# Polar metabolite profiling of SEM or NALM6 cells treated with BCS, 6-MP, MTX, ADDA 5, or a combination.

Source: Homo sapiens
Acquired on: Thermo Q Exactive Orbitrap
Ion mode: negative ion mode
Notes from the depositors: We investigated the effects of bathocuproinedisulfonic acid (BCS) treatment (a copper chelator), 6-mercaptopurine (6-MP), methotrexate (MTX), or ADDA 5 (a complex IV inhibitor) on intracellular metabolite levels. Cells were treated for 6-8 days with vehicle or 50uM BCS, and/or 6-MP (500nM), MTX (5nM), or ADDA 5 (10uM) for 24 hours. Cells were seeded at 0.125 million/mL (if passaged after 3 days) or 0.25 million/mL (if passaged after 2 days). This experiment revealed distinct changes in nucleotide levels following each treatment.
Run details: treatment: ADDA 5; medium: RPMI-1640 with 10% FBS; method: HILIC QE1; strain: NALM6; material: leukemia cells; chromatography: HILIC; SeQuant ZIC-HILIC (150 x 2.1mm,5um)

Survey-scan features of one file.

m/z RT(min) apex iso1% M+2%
320.965 7.79 6.8e5 - -
361.023 7.79 6.6e5 - -
377.073 7.79 6.4e5 - -
586.993 7.79 6.4e5 40 -
260.993 7.79 6.4e5 - -
308.068 7.79 6.3e5 - -
377.054 7.79 6.3e5 - -
279.053 7.79 6.1e5 - -
350.976 7.79 6.1e5 - -
302.052 7.79 6.1e5 - -
233.067 7.79 6.0e5 - -
325.042 7.79 6.0e5 - -
266.014 7.79 5.9e5 - -
407.065 7.79 5.8e5 - -
248.974 7.79 5.6e5 - -
321.028 7.79 5.4e5 - -
305.033 7.79 5.3e5 - -
259.978 7.79 5.3e5 - -
272.089 7.79 5.2e5 - -
259.046 7.79 5.2e5 - -
310.003 7.79 5.2e5 - -
229.036 7.79 5.1e5 - -
325.998 7.79 5.1e5 - -
280.973 7.79 5.1e5 - -
378.037 7.79 5.1e5 - -
407.084 7.79 5.1e5 - -
343.042 7.79 5.0e5 - -
321.064 7.79 5.0e5 - -
332.031 7.79 5.0e5 - -
380.065 7.79 5.0e5 41 -
237.062 7.79 5.0e5 - -
231.051 7.79 5.0e5 - -
293.176 7.79 4.9e5 - -
578.950 7.79 4.9e5 - -
321.986 7.79 4.7e5 - -
319.031 7.79 4.7e5 - -
401.058 7.79 4.6e5 - -
381.049 7.79 4.5e5 - -
381.086 7.79 4.5e5 - -
461.013 7.79 4.4e5 46 -
379.089 7.79 4.4e5 - -
341.975 7.79 4.3e5 - -
381.981 7.79 4.3e5 - -
275.042 7.79 4.2e5 - -
245.972 7.79 4.1e5 - -
350.042 7.79 4.1e5 - -
274.057 7.79 4.1e5 - -
349.042 7.79 4.1e5 - -
357.068 7.79 4.1e5 - -
289.057 7.79 4.0e5 - -
138.020 7.82 3.8e6 - -
123.999 7.82 2.0e6 - -
123.009 7.82 1.4e6 - -
199.983 7.82 1.3e6 - -
152.989 7.82 1.1e6 - -
122.025 7.82 8.3e5 - -
73.017 7.85 1.5e6 - -
698.081 7.85 4.0e5 24 -
662.104 7.92 2.1e6 22 5
144.007 7.93 3.0e6 - -
128.035 7.98 7.4e6 - -
300.040 7.98 6.3e6 - -
257.982 7.98 5.9e6 - -
265.057 7.98 2.3e6 - -
435.079 7.98 2.2e6 - -
127.051 7.98 2.2e6 - -
389.035 7.98 1.7e6 - -
540.055 7.98 1.5e6 - -
349.059 7.98 1.4e6 24 -
116.007 7.98 1.3e6 - -
366.971 7.98 1.2e6 36 -
281.471 7.98 1.2e6 - -
148.033 7.98 1.1e6 - -
317.033 7.98 9.9e5 5 -
129.031 7.98 9.4e5 - -
369.057 7.98 9.4e5 - -
321.047 7.98 9.0e5 - -
229.977 7.98 7.2e5 - -
109.041 7.98 7.1e5 - -
74.025 7.98 7.0e5 - -
271.005 7.98 6.8e5 - -
387.039 7.98 6.4e5 - -
390.050 7.98 6.3e5 - -
229.986 7.98 6.2e5 - -
363.057 7.98 6.0e5 - -
160.025 7.98 5.6e5 - -
347.043 7.98 5.3e5 - -
233.031 7.98 5.0e5 - -
348.063 7.98 5.0e5 - -
505.003 7.98 5.0e5 - -
429.048 7.98 4.7e5 - -
274.972 7.98 4.4e5 - -
421.063 7.98 4.2e5 - -
111.020 7.98 4.1e5 - -
94.981 8.01 6.5e6 - -
71.014 8.01 4.8e6 - -
85.030 8.01 3.1e6 - -
89.025 8.01 2.7e6 - -
88.988 8.01 1.8e6 - -
75.009 8.01 1.5e6 - -
72.993 8.01 9.8e5 - -
260.993 8.01 7.3e5 - -
175.009 8.01 6.7e5 - -
119.035 8.04 6.8e6 - -
175.012 8.04 6.6e6 - -
99.009 8.04 6.2e6 - -
306.986 8.04 5.7e6 - -
358.047 8.04 5.6e6 - -
175.038 8.04 2.9e6 - -
178.032 8.04 2.7e6 - -
303.466 8.04 2.3e6 - -
331.073 8.04 2.3e6 - -
117.019 8.04 2.2e6 - -
322.022 8.04 2.0e6 11 13
379.053 8.04 1.4e6 4 -
229.977 8.04 1.3e6 - -
130.023 8.04 1.2e6 - -
389.034 8.04 1.2e6 - -
339.058 8.04 1.1e6 - -
261.062 8.04 9.4e5 - -
235.046 8.04 8.4e5 - -
291.073 8.04 7.8e5 - -
258.986 8.04 7.7e5 - -
263.041 8.04 6.9e5 - -
131.035 8.04 6.1e5 - -
281.471 8.04 6.0e5 - -
293.177 8.04 5.2e5 - -
363.057 8.04 5.2e5 - -
320.965 8.04 5.0e5 - -
372.032 8.04 4.8e5 - -
308.982 8.04 4.6e5 - -
393.080 8.04 4.6e5 - -
377.043 8.04 4.4e5 - -
226.996 8.06 7.4e5 - -
349.042 8.08 1.8e6 - -
333.047 8.08 1.6e6 12 -
347.026 8.08 8.2e5 - -
300.040 8.12 6.6e6 9 -
353.993 8.12 4.8e6 15 -
253.002 8.12 3.6e6 - -
406.009 8.12 3.2e6 - -
245.031 8.12 3.1e6 - -
563.950 8.12 3.1e6 29 -
229.977 8.12 1.9e6 - -
335.017 8.12 1.4e6 - -
265.020 8.12 1.2e6 - -
261.062 8.12 1.0e6 - -
472.056 8.12 1.0e6 - -
317.032 8.12 9.3e5 - -
437.020 8.12 8.7e5 - -
382.966 8.12 8.6e5 - -
382.063 8.12 8.3e5 - -
304.464 8.12 8.2e5 - -
335.063 8.12 7.7e5 - -
263.041 8.12 7.4e5 - -
287.042 8.12 7.2e5 - -
386.067 8.12 6.5e5 - -
349.059 8.12 6.4e5 - -
276.988 8.12 6.3e5 - -
320.965 8.12 5.9e5 - -
341.073 8.12 5.9e5 - -
361.022 8.12 5.1e5 - -
293.176 8.12 4.9e5 - -
303.466 8.14 2.6e6 - -
111.009 8.14 6.3e6 - -
257.982 8.14 6.1e6 15 22
198.990 8.14 4.5e6 - -
208.986 8.14 3.7e6 - -
211.002 8.14 2.5e6 - -
365.037 8.14 2.4e6 - -
393.049 8.14 2.3e6 - -
435.079 8.14 2.3e6 - -
570.998 8.14 1.7e6 - -
303.968 8.14 1.7e6 - -
247.046 8.14 1.5e6 - -
391.034 8.14 1.4e6 35 -
233.031 8.14 1.2e6 - -
392.065 8.14 1.1e6 - -
408.060 8.14 1.1e6 - -
281.470 8.14 1.0e6 - -
364.992 8.14 1.0e6 - -
366.068 8.14 8.7e5 - -
392.053 8.14 8.7e5 - -
229.987 8.14 8.7e5 - -
551.071 8.14 8.4e5 - -
91.727 8.14 8.3e5 - -
226.996 8.14 7.8e5 - -
357.028 8.14 7.6e5 - -
426.071 8.14 7.5e5 - -
374.054 8.14 7.0e5 - -
351.080 8.14 6.9e5 - -
347.043 8.14 6.1e5 - -
275.013 8.14 6.1e5 - -
303.036 8.14 6.1e5 - -
345.046 8.14 5.8e5 - -
272.041 8.14 5.7e5 - -
407.085 8.14 5.3e5 - -
423.078 8.14 4.9e5 - -
260.993 8.20 4.4e5 - -
253.003 8.22 4.9e6 - -
